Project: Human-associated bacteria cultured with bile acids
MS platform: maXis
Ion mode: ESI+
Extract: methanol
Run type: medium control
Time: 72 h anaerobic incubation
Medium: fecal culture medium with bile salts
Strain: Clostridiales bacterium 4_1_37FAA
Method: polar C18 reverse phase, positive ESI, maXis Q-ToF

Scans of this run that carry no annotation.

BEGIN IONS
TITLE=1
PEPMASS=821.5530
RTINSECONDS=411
125.0001 9
184.0739 100
185.0862 5
218.9163 5
226.9507 9
231.1281 6
243.9367 5
256.9610 5
277.2874 4
305.9795 15
310.9247 7
323.9959 4
336.9236 5
377.2569 4
416.9601 4
421.1256 5
429.2537 5
462.9016 5
501.1506 4
571.5331 8
575.3842 7
605.3900 5
640.5960 7
642.5825 6
688.6199 11
688.6653 5
699.4119 5
710.9731 5
762.4927 5
766.5773 15
767.5706 7
803.5898 5
810.4738 5
819.5122 6
819.6302 5
821.5525 43
END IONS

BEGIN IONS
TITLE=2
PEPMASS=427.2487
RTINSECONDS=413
83.0595 8
90.9777 100
108.0950 9
149.1431 7
158.9643 24
159.9687 7
167.1072 8
174.1505 7
212.0269 8
223.0950 6
226.9557 22
235.1293 6
241.0066 7
311.3058 5
315.1244 6
330.2900 5
384.3380 5
425.2043 6
425.2621 8
427.2441 7
END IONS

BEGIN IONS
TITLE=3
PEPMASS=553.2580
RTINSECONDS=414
80.9501 7
90.9775 4
147.0027 4
148.1236 9
184.8900 6
211.0403 10
216.9287 5
226.9514 14
252.8853 5
254.2520 6
258.0750 3
264.9249 4
267.1243 4
284.8497 4
311.2984 3
320.1259 5
364.1678 5
371.1606 4
379.2362 4
406.1264 4
415.3025 7
419.1905 7
420.1750 5
437.2630 8
446.9591 4
484.3149 6
486.3531 4
487.0851 4
492.2784 5
535.3151 4
550.2437 5
550.3354 4
550.6255 40
551.3690 6
551.6334 13
553.2552 100
END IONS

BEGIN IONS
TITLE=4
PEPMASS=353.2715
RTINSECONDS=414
81.0573 8
84.0876 15
86.0997 26
90.9772 11
98.9860 8
117.0381 8
123.0498 10
125.0020 21
135.0127 6
135.1204 9
142.9376 8
149.0591 8
158.9619 5
159.1183 8
170.1638 6
182.9793 6
184.0749 96
185.0774 13
197.1141 7
198.0887 7
223.0950 8
224.1584 9
231.1041 5
235.2502 8
256.2672 12
264.2711 100
292.2717 8
295.1839 7
305.0255 11
312.1137 5
328.0788 6
335.2988 7
353.2719 5
END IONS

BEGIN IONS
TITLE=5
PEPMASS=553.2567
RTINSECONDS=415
80.9502 2
81.0349 3
83.0874 3
90.9768 4
111.1145 3
123.0404 2
128.9544 5
133.0667 3
158.9670 3
210.0511 2
216.9238 4
226.8845 2
249.1865 2
264.2675 2
264.9300 6
282.2817 3
298.3463 2
310.2807 3
332.2377 3
348.9398 2
367.1980 3
385.2021 2
386.9869 3
405.2069 3
419.1901 9
465.2404 3
487.1168 3
495.3492 3
505.2616 2
541.3729 3
550.2357 3
550.3264 2
550.6231 6
551.2646 2
551.6346 17
553.2574 100
END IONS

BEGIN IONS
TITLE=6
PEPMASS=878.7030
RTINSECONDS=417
90.9786 2
161.0164 2
184.0684 4
200.9535 11
216.9237 2
226.9537 6
301.0051 2
336.9271 10
337.9299 2
350.8043 3
386.7652 2
404.9117 7
405.9284 3
426.1347 3
426.4102 2
469.0045 2
472.9012 3
477.1708 2
498.8412 3
514.3455 3
534.6978 2
541.8729 4
582.8862 3
604.5382 3
608.8784 4
622.4805 3
623.4986 2
694.6752 3
738.5588 3
753.4219 2
798.9758 2
810.4327 2
828.8126 3
837.0605 2
875.5398 3
878.7043 100
END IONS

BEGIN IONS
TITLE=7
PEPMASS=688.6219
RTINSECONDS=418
90.9748 6
137.1333 5
158.9704 8
184.0757 12
191.1806 5
201.9551 6
216.9254 20
226.9521 19
227.9539 5
264.9252 5
265.2717 6
268.9397 6
332.7945 5
361.2712 7
368.9603 5
377.1311 5
383.3055 6
425.1383 5
477.1695 8
483.3607 6
502.9978 5
549.9496 5
551.4973 8
552.5046 24
563.5356 6
575.1420 5
633.4617 5
647.3595 5
666.0906 10
670.6185 7
673.5098 8
685.4291 18
685.9487 5
686.4371 24
686.9536 6
688.6230 100
END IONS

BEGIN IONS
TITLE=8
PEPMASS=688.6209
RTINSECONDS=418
90.9757 4
101.0601 6
184.0733 14
184.8905 5
216.9237 16
216.9681 6
226.9560 6
231.1221 4
233.1093 6
234.9872 4
236.9775 4
239.2351 6
264.2646 5
283.2951 6
285.0032 5
299.9832 5
322.2672 5
352.8377 5
352.8979 8
404.9212 6
414.7585 5
415.1337 4
422.8591 4
487.2183 5
513.2380 4
543.4577 6
551.4998 16
552.4938 4
574.9626 4
619.4575 7
622.6351 6
647.5670 7
685.4102 5
686.4240 6
686.4518 12
688.6215 100
END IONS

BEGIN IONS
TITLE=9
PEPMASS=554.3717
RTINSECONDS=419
90.9751 7
133.1020 5
148.9357 6
158.9567 5
197.0805 7
200.9545 10
216.9205 14
218.0852 4
226.9522 20
238.9259 6
263.1989 6
284.8080 5
285.2959 5
311.2796 8
322.1377 5
336.9291 5
352.9570 5
355.0592 4
360.1476 6
404.2123 8
405.1813 4
407.1956 5
428.0298 7
513.3838 4
526.7956 7
533.5489 4
533.6797 8
534.3190 5
546.5062 10
550.6489 11
551.0562 5
551.2957 7
551.6263 37
552.2882 7
552.6133 5
554.3745 100
END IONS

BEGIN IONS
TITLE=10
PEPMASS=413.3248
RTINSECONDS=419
79.0541 7
119.0833 9
120.0894 11
148.9361 8
160.0762 7
226.9468 8
253.1358 12
266.1158 8
281.0947 5
322.3479 7
325.1935 5
410.3248 9
411.4473 11
413.3292 100
END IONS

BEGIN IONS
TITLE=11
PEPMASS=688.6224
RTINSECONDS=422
85.1013 4
90.9844 3
158.9640 4
159.9624 3
184.0715 6
191.0350 3
200.9611 7
216.9217 4
216.9410 5
217.0662 3
226.8778 4
226.9520 16
242.9426 3
264.9205 3
279.1176 3
302.8961 4
321.1738 3
346.2835 3
346.9818 3
353.8806 3
358.1565 3
363.4327 5
380.8228 3
383.3068 3
410.9024 3
425.1395 3
461.2802 4
462.9107 4
532.5451 3
548.9462 4
551.4933 4
571.4725 3
577.5217 5
582.0696 3
678.6116 3
688.6199 100
END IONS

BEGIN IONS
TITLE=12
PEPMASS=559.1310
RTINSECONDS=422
80.9467 7
90.9747 9
95.0890 8
99.0471 6
123.0426 5
128.9563 7
158.9635 14
200.9491 12
216.9196 7
217.9286 5
218.9210 14
226.9553 14
244.8921 6
252.0603 5
256.2672 6
266.9876 4
282.9965 7
287.0775 6
298.3550 7
303.1506 8
311.2991 19
312.2958 5
319.3017 5
323.7122 6
352.7941 5
355.0741 5
357.1440 11
425.1253 6
455.1998 7
457.3466 6
484.8072 8
493.2190 10
556.9911 5
557.4092 10
557.5292 6
559.1343 100
END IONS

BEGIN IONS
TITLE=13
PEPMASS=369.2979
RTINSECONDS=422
91.0549 10
164.9381 9
184.8953 23
185.8911 6
262.2563 7
265.2745 6
267.0007 11
281.0421 10
284.9951 6
286.0143 9
299.0584 27
300.0774 10
315.0755 4
321.1343 9
324.3252 6
367.2174 9
367.3589 10
369.2998 100
END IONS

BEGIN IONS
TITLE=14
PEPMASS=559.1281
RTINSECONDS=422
80.9491 2
90.9768 12
91.0566 2
93.0552 2
137.0946 2
158.9737 3
216.9180 3
216.9420 2
217.9314 3
223.9043 3
226.1271 3
226.9519 8
252.8651 2
268.0046 2
268.8676 2
283.0565 2
283.2612 2
284.8274 2
287.0119 3
288.1385 2
293.1392 3
300.0610 3
311.2961 5
312.3128 3
319.0763 2
336.9215 2
354.2972 2
356.1594 2
357.0655 2
357.1487 2
384.7641 2
389.2795 2
501.3609 2
553.1887 2
555.8550 2
559.1293 100
END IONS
